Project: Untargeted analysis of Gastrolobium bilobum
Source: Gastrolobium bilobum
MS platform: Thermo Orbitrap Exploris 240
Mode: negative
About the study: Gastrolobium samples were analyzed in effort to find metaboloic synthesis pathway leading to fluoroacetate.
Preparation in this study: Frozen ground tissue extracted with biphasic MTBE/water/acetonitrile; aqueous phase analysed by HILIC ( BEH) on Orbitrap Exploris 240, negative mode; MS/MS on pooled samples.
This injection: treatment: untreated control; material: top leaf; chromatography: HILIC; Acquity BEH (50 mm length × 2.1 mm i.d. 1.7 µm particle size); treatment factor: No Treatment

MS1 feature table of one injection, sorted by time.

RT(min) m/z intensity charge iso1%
0.47 338.8752 1.5e5 - -
0.47 365.8493 1.2e5 - -
0.47 246.9274 9.2e4 - -
0.47 239.9107 8.9e4 - -
0.47 177.9085 1.4e5 - -
0.47 231.8832 8.7e4 - -
0.47 239.0773 7.8e4 - -
0.47 115.9208 1.7e5 - -
0.47 237.8864 1.5e5 - -
0.47 261.8745 1.4e5 - -
0.47 204.9320 1.2e5 - -
0.47 290.0702 1.1e5 - -
0.47 252.9161 7.8e4 - -
0.47 344.9788 7.1e4 - -
0.47 266.9123 2.2e5 - -
0.47 226.9092 1.6e5 - -
0.47 399.8294 1.2e5 - -
0.47 174.0408 5.8e4 - -
0.48 194.9058 2.6e5 - -
0.48 316.9315 1.4e5 - -
0.48 480.2450 1.9e5 - -
0.48 66.0098 1.3e5 - -
0.48 360.9154 1.0e5 - -
0.48 279.9275 9.7e4 - -
0.48 299.8924 3.2e5 - -
0.48 431.1920 2.6e5 - -
0.48 392.1563 1.4e5 - -
0.48 224.8711 1.2e5 - -
0.48 195.9008 8.4e4 - -
0.48 209.9490 1.3e5 - -
0.48 290.9083 1.2e5 - -
0.48 87.0087 1.0e5 - -
0.48 226.8695 9.2e4 - -
0.48 215.8803 7.8e4 - -
0.49 278.0680 1.6e5 - -
0.49 207.9064 1.3e5 - -
0.49 253.8886 8.0e4 - -
0.49 433.2079 2.1e5 - -
0.49 249.9223 1.8e5 - -
0.49 222.8741 1.7e5 - -
